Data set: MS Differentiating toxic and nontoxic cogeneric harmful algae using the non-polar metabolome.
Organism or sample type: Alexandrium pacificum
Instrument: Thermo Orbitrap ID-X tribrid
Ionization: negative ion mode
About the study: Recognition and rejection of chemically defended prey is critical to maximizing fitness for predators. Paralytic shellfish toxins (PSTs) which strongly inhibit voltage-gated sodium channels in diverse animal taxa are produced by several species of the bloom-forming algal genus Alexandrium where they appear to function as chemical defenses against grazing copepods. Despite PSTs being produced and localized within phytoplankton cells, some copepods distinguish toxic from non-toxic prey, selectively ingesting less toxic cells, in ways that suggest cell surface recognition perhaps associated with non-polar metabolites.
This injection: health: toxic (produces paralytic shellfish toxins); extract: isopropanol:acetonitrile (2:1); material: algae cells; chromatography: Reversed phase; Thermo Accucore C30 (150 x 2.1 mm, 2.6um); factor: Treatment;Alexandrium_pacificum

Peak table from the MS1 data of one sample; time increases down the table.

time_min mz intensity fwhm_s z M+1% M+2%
6.00 1073.698 3.3e5 5 1 82 -
6.00 627.848 1.2e5 4 - - -
6.00 735.578 1.1e5 4 - - -
6.00 273.017 1.0e5 30 - - -
6.01 633.619 2.3e5 15 - - -
6.01 1336.765 2.0e5 7 1 87 37
6.01 192.989 1.7e5 16 - - -
6.01 731.528 1.4e5 6 1 46 -
6.01 226.995 1.1e5 22 - - -
6.01 667.515 1.9e5 7 1 53 -
6.02 843.672 1.3e5 5 1 53 -
6.03 995.576 1.5e5 7 1 80 31
6.04 391.001 1.8e5 41 - - -
6.04 785.536 1.3e5 6 1 58 -
6.04 1358.747 1.1e5 8 1 70 -
6.05 969.560 1.7e5 4 1 58 -
6.05 749.605 1.4e5 6 1 52 -
6.06 291.008 1.7e5 35 - - -
6.06 337.029 1.3e5 17 - - -
6.06 1093.735 1.2e5 4 1 74 -
6.07 241.011 1.2e5 20 - - -
6.08 719.594 7.0e5 4 1 42 11
6.09 248.961 4.6e5 9 - - -
6.09 1147.713 2.5e5 6 1 81 34
6.09 905.593 1.6e5 5 1 55 -
6.09 259.002 1.6e5 51 - - -
6.09 276.992 1.3e5 17 - - -
6.09 787.582 1.0e5 4 1 40 -
6.10 791.616 5.0e5 4 1 55 14
6.10 749.499 2.8e5 8 - - -
6.10 723.484 1.5e5 8 1 49 -
6.10 859.603 1.0e5 5 1 50 -
6.11 955.544 1.0e5 4 1 78 -
6.12 716.552 1.2e5 5 - - -
6.13 883.667 7.2e5 4 1 62 21
6.13 655.496 5.9e5 5 1 44 -
6.13 717.548 5.3e5 9 1 47 -
6.13 629.547 4.3e5 4 1 45 -
6.13 693.531 3.2e5 6 1 58 -
6.13 654.500 1.7e5 4 - - -
6.13 638.553 3.6e5 4 1 38 38
6.13 566.551 1.9e5 4 1 47 -
6.13 1180.118 1.7e5 3 1 96 -
6.13 670.563 1.6e5 4 1 46 -
6.13 847.631 1.2e5 5 1 64 -
6.13 173.436 1.1e5 9 - - -
6.14 752.531 1.2e5 6 - - -
6.15 898.580 2.1e5 5 1 66 -
6.15 601.029 1.1e5 42 - - -
6.15 497.025 1.1e5 33 - - -
6.16 887.583 1.1e5 2 - - -
6.17 173.435 1.6e5 8 - - -
6.17 721.541 1.5e5 6 1 52 -
6.17 745.610 1.2e5 7 1 48 -
6.18 599.529 6.8e5 5 1 37 27
6.18 1001.542 1.4e5 5 1 93 49
6.19 1978.143 3.9e5 4 1 174 -
6.19 886.579 1.3e5 5 - - -
6.19 750.503 1.2e5 8 - - -
6.20 764.566 5.2e5 4 1 56 -
6.20 775.515 3.3e5 4 1 35 -
6.20 626.547 2.7e5 5 1 36 -
6.20 686.549 2.2e5 4 1 44 -
6.20 1334.750 1.8e5 5 1 67 -
6.20 706.531 1.3e5 6 - - -
6.20 408.991 1.0e5 8 - - -
6.21 707.527 4.0e5 5 1 38 -
6.21 1125.549 2.7e5 4 1 100 41
6.21 487.020 1.5e5 59 - - -
6.24 959.699 2.7e5 3 1 52 20
6.24 935.518 1.8e5 5 1 59 -
6.25 881.508 3.1e5 6 1 73 -
6.25 1350.781 2.2e5 5 1 96 30
6.25 1321.329 1.6e5 4 1 126 -
6.25 825.662 1.1e5 7 - - -
6.26 715.646 1.6e5 4 1 52 -
6.26 828.657 1.3e5 7 1 51 -
6.27 996.676 2.4e5 4 1 67 23
6.27 1073.710 2.0e5 12 - - -
6.27 813.637 1.2e5 4 1 59 93
6.28 771.615 2.6e5 4 1 65 -
6.29 692.340 2.6e5 4 1 35 -
6.29 657.512 1.1e5 3 - - -
6.30 1101.468 3.8e5 4 1 84 48
6.30 824.535 1.7e5 5 - - -
6.30 765.600 1.5e5 4 1 57 -
6.31 1929.982 7.2e5 3 1 154 -
6.31 797.630 1.4e5 3 1 52 -
6.31 994.708 1.3e5 16 - - -
6.31 1123.466 1.3e5 5 1 58 45
6.31 783.559 1.1e5 6 1 57 -
6.31 818.660 1.1e5 7 - - -
6.32 1003.485 7.3e5 4 - - -
6.32 756.547 4.7e5 5 - - -
6.32 791.616 4.5e5 4 1 41 -
6.32 1656.030 3.4e5 3 1 123 105
6.32 827.514 3.0e5 4 1 57 -
6.32 977.462 2.0e5 6 1 69 89
6.32 905.593 1.1e5 5 - - -
6.33 825.531 4.7e5 6 1 55 18
6.33 992.487 3.9e5 4 - - -
6.33 1037.730 1.1e5 6 - - -
6.35 509.459 1.6e5 6 - - -
6.36 731.528 1.8e5 5 1 55 -
6.36 1256.808 1.4e5 4 - - -
6.36 995.576 1.1e5 4 1 70 -
6.36 899.678 1.1e5 7 - - -
6.37 813.598 2.5e5 4 1 42 -
6.37 881.585 1.1e5 3 1 57 -
6.38 1281.831 6.8e5 4 1 83 30
6.38 818.592 2.8e5 5 1 56 -
6.38 851.641 2.1e5 6 1 65 -
6.38 1147.746 1.5e5 4 1 83 -
6.38 1349.819 1.2e5 4 1 72 -
6.38 729.661 1.1e5 4 - - -
6.39 783.626 1.2e5 4 - - -
6.39 408.991 1.0e5 5 - - -
6.40 1079.559 3.4e5 3 1 73 22
6.40 1125.549 1.5e5 3 1 57 -
6.41 1978.142 1.7e5 2 1 91 79
6.41 1001.542 1.2e5 4 1 73 -
6.41 1129.887 1.2e5 3 1 65 -
6.42 1141.686 1.6e5 4 1 69 -
6.42 737.551 1.0e5 3 - - -
6.43 815.626 4.5e5 4 1 55 12
6.44 859.667 6.5e5 4 1 51 18
6.44 1336.765 5.8e5 4 1 72 -
6.44 773.630 5.8e5 9 1 67 -
6.44 293.176 5.4e5 18 - - -
6.44 170.833 2.4e5 4 - - -
6.44 172.830 1.6e5 5 - - -
6.44 843.672 1.2e5 12 1 82 -
6.44 1765.951 1.2e5 63 - - -
6.45 722.594 6.3e5 4 1 48 -
6.45 1210.005 6.1e5 3 1 84 36
6.45 725.499 5.8e5 3 1 45 -
6.45 719.532 4.8e5 4 1 39 -
6.45 1025.586 2.8e5 6 1 93 29
6.45 1407.879 2.0e5 4 1 90 44
6.45 813.636 1.9e5 4 1 43 -
6.45 800.649 1.9e5 4 1 72 50
6.45 724.503 1.5e5 3 - - -
6.45 1209.009 1.3e5 2 - - -
6.45 935.699 1.1e5 4 - - -
6.46 975.682 3.8e5 4 1 54 -
6.46 1143.701 2.9e5 4 1 65 -
6.46 927.469 2.7e5 3 1 77 38
6.46 168.836 1.7e5 4 - - -
6.46 823.646 1.6e5 6 - - -
6.46 1047.715 1.6e5 4 1 61 108
6.46 467.448 1.5e5 9 - - -
6.46 673.526 1.3e5 4 - - -
6.46 839.652 1.1e5 3 - - -
6.47 719.583 7.3e5 4 1 52 12
6.47 613.505 5.4e5 3 1 40 -
6.47 901.693 5.0e5 6 1 78 21
6.47 1236.021 4.7e5 4 1 72 29
6.47 1262.019 2.5e5 3 1 103 -
6.47 667.878 2.5e5 3 2 63 -
6.47 870.691 2.3e5 7 - - -
6.47 819.672 2.0e5 5 1 44 -
6.47 745.708 1.5e5 6 1 57 -
6.47 173.435 1.5e5 16 - - -
6.47 947.662 1.4e5 6 - - -
6.47 959.684 1.4e5 6 1 80 -
6.47 1169.919 1.3e5 7 1 84 -
6.47 747.722 1.3e5 3 1 73 -
6.47 849.661 1.3e5 7 1 83 -
6.47 1011.714 1.3e5 5 1 59 -
6.47 1235.024 1.2e5 3 - - -
6.47 713.584 1.1e5 4 - - -
6.47 985.699 1.1e5 8 - - -
6.47 1069.757 1.1e5 4 1 82 -
6.48 983.539 6.4e5 2 1 66 -
6.48 743.677 3.9e5 4 1 54 -
6.48 174.956 2.1e5 9 - - -
6.48 943.688 1.9e5 7 - - -
6.48 973.665 1.8e5 3 1 48 -
6.48 481.463 1.7e5 10 - - -
6.48 609.557 1.4e5 8 - - -
6.48 1307.846 1.3e5 3 - - -
6.48 923.662 1.1e5 6 - - -
6.48 619.567 1.1e5 4 - - -
6.49 1101.729 3.7e5 4 1 78 -
6.49 543.504 3.5e5 4 1 31 34
6.49 1003.713 2.8e5 3 1 62 -
6.49 1234.044 2.5e5 3 1 92 27
6.49 745.599 2.5e5 5 1 71 -
6.49 919.688 2.0e5 7 - - -
6.49 629.491 1.9e5 4 - - -
6.49 1001.506 1.8e5 6 1 85 -
6.49 1077.756 1.6e5 6 1 71 -
6.49 941.673 1.1e5 6 - - -
6.50 751.515 5.3e5 6 1 47 -
6.50 755.539 4.0e5 3 1 48 31
6.50 1062.065 3.6e5 3 1 70 25
6.50 869.688 3.4e5 8 - - -
6.50 949.678 2.7e5 6 1 62 -
6.50 973.678 1.9e5 7 1 85 -
6.50 1274.102 1.9e5 3 1 75 -
6.50 750.519 1.6e5 6 - - -
6.50 667.509 1.5e5 4 - - -
6.50 851.677 1.4e5 4 - - -
6.50 1148.055 1.3e5 3 1 99 -
6.50 367.264 1.1e5 10 - - -
6.50 453.432 1.1e5 13 - - -
6.50 248.961 4.1e5 5 - - -
6.50 1262.036 3.9e5 4 1 76 41
6.50 1288.036 3.4e5 4 1 73 -
6.50 779.616 3.3e5 4 1 52 -
6.50 825.640 2.9e5 3 1 65 -
6.50 799.646 2.8e5 10 - - -
6.50 808.578 2.1e5 4 - - -
6.51 877.608 4.5e5 4 1 53 -
6.51 705.676 3.8e5 6 1 63 -
6.51 789.615 2.8e5 3 1 42 -
6.51 945.704 2.2e5 6 1 76 -
6.51 993.704 2.2e5 5 - - -
6.51 969.704 1.8e5 6 1 86 -
6.51 920.692 1.5e5 7 - - -
6.51 895.704 1.5e5 9 1 62 -
6.51 665.536 1.2e5 3 - - -
6.51 565.556 1.1e5 14 - - -
6.51 351.008 1.1e5 7 - - -
6.52 951.709 6.2e5 4 1 62 21
6.52 955.725 3.6e5 4 1 70 22
6.52 921.704 3.5e5 4 1 57 -
6.52 825.662 3.0e5 6 1 58 -
6.52 947.720 2.7e5 4 1 76 24
6.52 791.583 2.5e5 3 1 76 -
6.52 1084.729 2.1e5 3 1 66 -
6.52 723.578 2.0e5 3 - - -
6.52 955.544 1.7e5 3 1 76 -
6.52 893.673 1.6e5 4 1 45 -
6.52 1099.746 1.6e5 3 1 96 -
6.52 1205.428 1.5e5 2 - - -
6.52 715.573 1.5e5 4 1 54 -
6.52 937.699 1.4e5 4 - - -
6.52 960.641 1.3e5 3 - - -
6.52 213.015 1.1e5 9 - - -
6.52 1041.704 1.1e5 6 1 82 -
6.53 1103.744 4.8e5 4 1 62 34
6.53 961.638 4.6e5 3 1 78 32
6.53 885.683 4.2e5 3 1 60 -
6.53 733.543 3.4e5 3 1 40 -
6.53 907.602 3.3e5 3 1 74 28
6.53 835.590 2.9e5 2 1 42 -
6.53 911.699 2.7e5 3 1 53 -
6.53 708.547 2.0e5 3 - - -
6.53 593.082 1.7e5 13 - - -
6.53 691.561 1.1e5 3 - - -
6.54 719.532 2.6e5 4 - - -
6.54 355.019 1.8e5 32 - - -
6.54 667.878 1.6e5 5 - - -
6.54 1099.714 1.4e5 4 1 92 -
6.54 605.562 1.3e5 5 - - -
6.54 733.708 1.1e5 11 - - -
6.54 577.031 1.1e5 13 - - -
6.55 299.099 7.1e5 12 1 12 -
6.55 1005.741 5.4e5 4 1 66 25
6.55 345.104 3.6e5 12 - - -
6.55 1395.348 3.2e5 3 1 115 -
6.55 405.071 1.5e5 7 - - -
6.55 1349.820 1.3e5 3 - - -
6.55 647.051 1.2e5 9 - - -
6.55 763.719 1.1e5 11 - - -
6.56 876.380 3.6e5 3 1 61 -
6.56 757.693 2.7e5 3 1 41 -
6.56 605.551 1.3e5 6 - - -
6.56 673.526 1.3e5 3 - - -
6.56 1423.871 1.3e5 3 1 75 -
6.56 294.179 1.0e5 25 - - -
6.57 1097.731 5.5e5 4 1 66 25
6.57 1358.747 3.8e5 4 1 73 35
6.57 847.631 1.8e5 6 1 55 -
6.57 1001.698 1.4e5 6 - - -
6.57 479.091 1.4e5 15 - - -
6.57 451.039 1.3e5 16 - - -
6.58 961.715 1.8e5 3 1 58 -
6.59 1237.768 4.6e5 4 1 73 29
6.59 710.594 2.3e5 4 - - -
6.59 1075.747 1.3e5 4 1 85 -
6.61 1123.746 1.4e5 4 1 79 -
6.61 1026.590 2.7e5 4 1 32 -
6.61 923.720 1.9e5 4 1 54 -
6.61 987.490 1.4e5 3 1 74 -
6.61 809.615 1.1e5 2 - - -
6.61 783.599 1.0e5 3 1 60 -
6.62 930.705 5.0e5 3 1 66 24
6.62 763.610 4.3e5 3 1 51 -
6.62 737.594 4.1e5 3 1 41 -
6.62 999.694 3.0e5 6 1 54 -
6.62 1061.450 2.9e5 3 1 81 104
6.62 1359.879 2.5e5 3 1 82 46
6.62 859.667 1.2e5 3 - - -
6.62 771.651 1.2e5 3 - - -
6.62 844.595 1.1e5 4 - - -
6.62 845.688 1.1e5 3 1 73 -
6.63 159.975 2.3e5 3 - - -
6.63 172.830 2.0e5 9 - - -
6.63 897.539 1.6e5 3 1 70 -
6.63 953.713 1.5e5 3 1 63 -
6.63 713.557 1.5e5 2 - - -
6.63 1043.789 1.5e5 4 1 66 -
6.63 1011.571 1.3e5 5 1 92 -
6.63 174.829 1.0e5 7 - - -
6.64 170.833 4.1e5 7 - - -
6.64 168.836 3.2e5 6 - - -
6.64 1372.763 3.1e5 4 1 84 42
6.64 1025.587 2.9e5 5 - - -
6.64 927.697 2.6e5 3 1 44 -
6.64 851.677 2.5e5 5 1 57 -
6.64 1353.786 2.4e5 2 - - -
6.64 674.886 2.0e5 3 2 89 -
6.64 1169.919 2.0e5 3 - - -
6.64 694.555 1.2e5 2 - - -
6.64 172.832 1.1e5 6 - - -
6.65 825.662 7.0e5 6 1 57 17
6.65 777.662 3.3e5 3 1 51 -
6.65 1025.731 3.2e5 3 1 64 -
6.65 1033.724 3.0e5 3 1 58 -
6.65 983.540 2.3e5 4 1 83 -
6.65 695.547 2.3e5 3 1 57 -
6.65 898.691 1.5e5 4 1 51 -
6.65 1437.886 1.3e5 3 - - -
6.66 1256.809 7.0e5 4 1 75 35
6.66 704.583 5.9e5 3 1 58 -
6.66 805.632 2.6e5 3 1 45 -
6.66 1073.731 2.2e5 4 1 90 -
6.66 1079.714 1.3e5 4 - - -
6.67 1078.711 3.1e5 4 1 95 -
6.67 195.811 1.4e5 3 - - -
6.68 924.707 1.6e5 4 1 51 -
6.69 1409.895 3.0e5 3 1 122 47
6.69 231.932 1.8e5 6 - - -
6.69 533.043 1.1e5 8 - - -
6.70 799.646 5.5e5 5 1 57 13
6.70 1469.368 2.3e5 3 1 143 -
6.70 1001.710 1.1e5 3 - - -
6.71 1987.435 1.0e5 2 1 101 -
6.72 1359.879 2.1e5 4 1 108 44
6.72 971.720 2.0e5 4 1 58 -
6.73 1868.443 6.5e5 3 1 111 74
6.73 724.610 3.8e5 3 1 35 -
6.73 1270.824 3.1e5 4 1 77 31
6.73 1092.696 1.1e5 5 1 48 -
6.73 1021.736 3.7e5 4 1 65 18
6.73 946.692 3.3e5 4 1 79 37
6.73 975.694 1.3e5 6 1 77 -
6.74 627.560 2.0e5 4 - - -
6.75 1045.805 4.6e5 4 1 66 27
6.75 1001.697 4.6e5 3 1 68 -
6.75 856.689 3.5e5 3 1 43 -
6.75 1129.760 2.5e5 3 1 63 -
6.75 1045.532 2.2e5 3 1 82 38
6.75 751.566 1.8e5 4 1 59 -
6.75 903.636 1.7e5 3 1 71 -
6.75 1119.779 1.3e5 3 1 72 -
6.76 720.371 4.2e5 3 1 29 -
6.76 1409.895 4.0e5 3 1 102 -
6.76 901.549 1.6e5 4 1 72 -
6.77 887.699 4.5e5 4 1 66 21
6.77 861.683 4.0e5 3 1 57 -
6.77 785.575 1.6e5 4 1 56 -
6.77 1279.871 1.2e5 2 1 70 -
6.78 1544.386 3.4e5 3 1 91 78
6.78 1543.386 2.2e5 3 - - -
6.78 1071.820 1.1e5 4 - - -
6.78 593.082 1.1e5 6 - - -
6.79 905.640 2.8e5 4 1 57 -
6.80 1281.832 6.4e5 3 1 73 31
6.80 1309.863 2.0e5 4 1 81 41
6.80 1001.709 1.9e5 6 - - -
6.81 1033.724 2.2e5 4 1 67 -
6.81 944.741 1.4e5 3 1 78 -
6.81 959.740 1.1e5 2 1 49 -
6.82 1193.750 3.2e5 3 1 80 32
6.82 1133.752 1.5e5 3 1 85 -
6.83 1151.778 3.9e5 3 1 85 44
6.83 955.740 2.6e5 3 1 64 -
6.83 855.707 2.2e5 3 1 51 -
6.83 921.704 2.2e5 3 1 60 -
6.83 1002.713 1.8e5 6 1 61 -
6.83 947.720 1.4e5 4 1 71 -
6.84 827.677 5.2e5 4 1 62 -
6.84 293.176 5.0e5 26 1 23 -
6.84 977.709 4.7e5 6 1 70 -
6.84 158.975 4.2e5 3 - - -
6.84 1005.756 3.9e5 3 1 65 26
6.84 957.683 2.5e5 3 1 55 -
6.84 641.536 2.0e5 2 - - -
6.84 753.531 1.8e5 2 - - -
6.84 467.448 1.7e5 4 - - -
6.84 495.479 1.3e5 11 1 45 -
6.84 817.647 1.3e5 3 1 57 -
6.84 1266.068 1.3e5 2 1 81 -
6.84 738.626 1.2e5 3 - - -
6.84 1056.772 1.2e5 4 1 73 -
6.84 439.416 1.1e5 9 - - -
6.85 1028.728 6.3e5 7 - - -
